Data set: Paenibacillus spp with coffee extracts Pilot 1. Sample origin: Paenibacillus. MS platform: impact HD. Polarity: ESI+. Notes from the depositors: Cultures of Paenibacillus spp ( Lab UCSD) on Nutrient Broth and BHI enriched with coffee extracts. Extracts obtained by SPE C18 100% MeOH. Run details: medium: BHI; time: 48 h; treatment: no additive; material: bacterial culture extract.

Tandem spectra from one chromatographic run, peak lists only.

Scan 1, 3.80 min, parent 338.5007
# S >30%
84.044,110.038,244.146
# M 10-30%
70.025,120.049,129.072,130.056,147.085,217.112,266.144

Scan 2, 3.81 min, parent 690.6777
# S >30%
120.049,229.136,331.148,428.207
# M 10-30%
226.099,245.096,269.090,323.158,429.210,673.343

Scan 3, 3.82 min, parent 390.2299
# S >30%
132.051,188.120,277.139
# M 10-30%
120.050,189.124,231.130,245.147
# W <10%
105.036,130.035,133.055

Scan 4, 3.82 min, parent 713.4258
# S >30%
473.271
# M 10-30%
245.111,376.214,474.274
# W <10%
120.049,217.113,241.136,279.155,342.170,360.182

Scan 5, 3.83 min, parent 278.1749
# S >30%
191.063,205.055,218.088,233.052
# M 10-30%
91.018,105.036,117.038,205.077,233.113,251.064

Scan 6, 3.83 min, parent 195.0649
# S >30%
138.037
# M 10-30%
110.038,123.012,195.065
# W <10%
70.025,83.023,98.024,109.007,139.039,154.045

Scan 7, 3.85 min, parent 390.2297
# S >30%
132.051,188.120,277.139
# M 10-30%
120.049,189.123,231.131,245.147
# W <10%
105.036,174.104,278.141

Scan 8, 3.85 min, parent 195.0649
# S >30%
138.038
# M 10-30%
110.039,123.012,195.065
# W <10%
83.023,98.025,109.007,139.039,153.075,154.046

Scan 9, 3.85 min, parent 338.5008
# S >30%
110.039,129.072,244.148
# M 10-30%
70.025,84.044,120.049,130.057,147.085,217.112,266.145

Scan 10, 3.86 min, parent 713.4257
# S >30%
473.271
# M 10-30%
70.026,120.049,183.125,217.113,229.136,245.109,342.169,376.214,474.274

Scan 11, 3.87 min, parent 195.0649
# S >30%
138.037
# M 10-30%
110.038,123.012,195.065
# W <10%
70.026,83.023,109.006,139.039,153.075,154.046

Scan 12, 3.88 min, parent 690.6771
# S >30%
331.149,428.207
# M 10-30%
120.049,226.099,229.135,269.091,323.159,429.210,673.345,682.353

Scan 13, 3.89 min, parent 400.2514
# S >30%
110.039,127.093,129.072,184.146,188.048,196.148,203.059,266.112,398.234
# M 10-30%
116.038

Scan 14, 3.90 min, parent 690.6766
# S >30%
331.149,428.207
# M 10-30%
120.049,195.091,226.099,229.135,269.090,323.159,397.157,429.210

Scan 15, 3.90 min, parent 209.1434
# S >30%
125.077
# M 10-30%
82.015,167.092,209.144
# W <10%
126.080,149.079,191.131

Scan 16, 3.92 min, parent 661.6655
# S >30%
244.111,341.170
# M 10-30%
120.049,147.048,229.135,245.100,269.090,278.134,342.172,397.156

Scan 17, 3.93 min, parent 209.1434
# S >30%
125.077
# M 10-30%
82.015,167.092,209.143
# W <10%
69.005,81.007,126.080,149.080,179.095

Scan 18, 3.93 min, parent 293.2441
# S >30%
151.096,193.147
# M 10-30%
136.070,194.151,293.244
# W <10%
135.062,137.077,150.088,152.099,178.122

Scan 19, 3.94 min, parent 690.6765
# S >30%
331.149,428.207
# M 10-30%
120.049,226.099,229.135,269.091,278.135,323.159,429.208,673.345

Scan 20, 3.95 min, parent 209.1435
# S >30%
125.077
# M 10-30%
82.015,167.092,209.143
# W <10%
69.005,81.007,83.022,126.080,149.080,179.094

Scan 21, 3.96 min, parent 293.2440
# S >30%
151.096,193.147
# M 10-30%
136.070,194.150,293.244
# W <10%
110.039,137.077,150.088,152.099,178.122

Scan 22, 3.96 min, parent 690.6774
# S >30%
331.150,428.206
# M 10-30%
120.049,226.099,229.135,269.090,278.134,323.158,429.208,673.343

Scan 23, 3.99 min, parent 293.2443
# S >30%
151.095,193.147
# M 10-30%
136.070,194.150,293.244
# W <10%
110.039,150.088,152.099,176.119,178.121

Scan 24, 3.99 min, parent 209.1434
# S >30%
125.076,167.092
# M 10-30%
70.025,82.015,110.038,124.033,154.046,209.145
# W <10%
98.027,123.026

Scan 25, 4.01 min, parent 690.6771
# S >30%
331.149,428.207
# M 10-30%
120.050,195.090,226.098,229.135,269.091,323.158,429.210,673.342

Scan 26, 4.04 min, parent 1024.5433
# S >30%
245.095,295.151,392.209,511.287,539.283,583.322,652.370
# M 10-30%
373.162,540.286,653.373

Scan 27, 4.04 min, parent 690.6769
# S >30%
120.049,331.149,428.207
# M 10-30%
226.099,229.135,269.091,278.134,323.159,429.209,673.342

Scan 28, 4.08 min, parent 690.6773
# S >30%
331.149,428.206
# M 10-30%
120.049,226.100,229.136,269.091,323.160,397.158,429.210,673.342

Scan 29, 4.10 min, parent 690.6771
# S >30%
331.149,428.206
# M 10-30%
120.049,226.099,229.135,269.090,323.160,397.156,429.208,673.341

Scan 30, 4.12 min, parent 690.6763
# S >30%
211.123,331.149,335.138,363.136,428.207
# M 10-30%
120.049,183.125,226.099,323.159,429.208
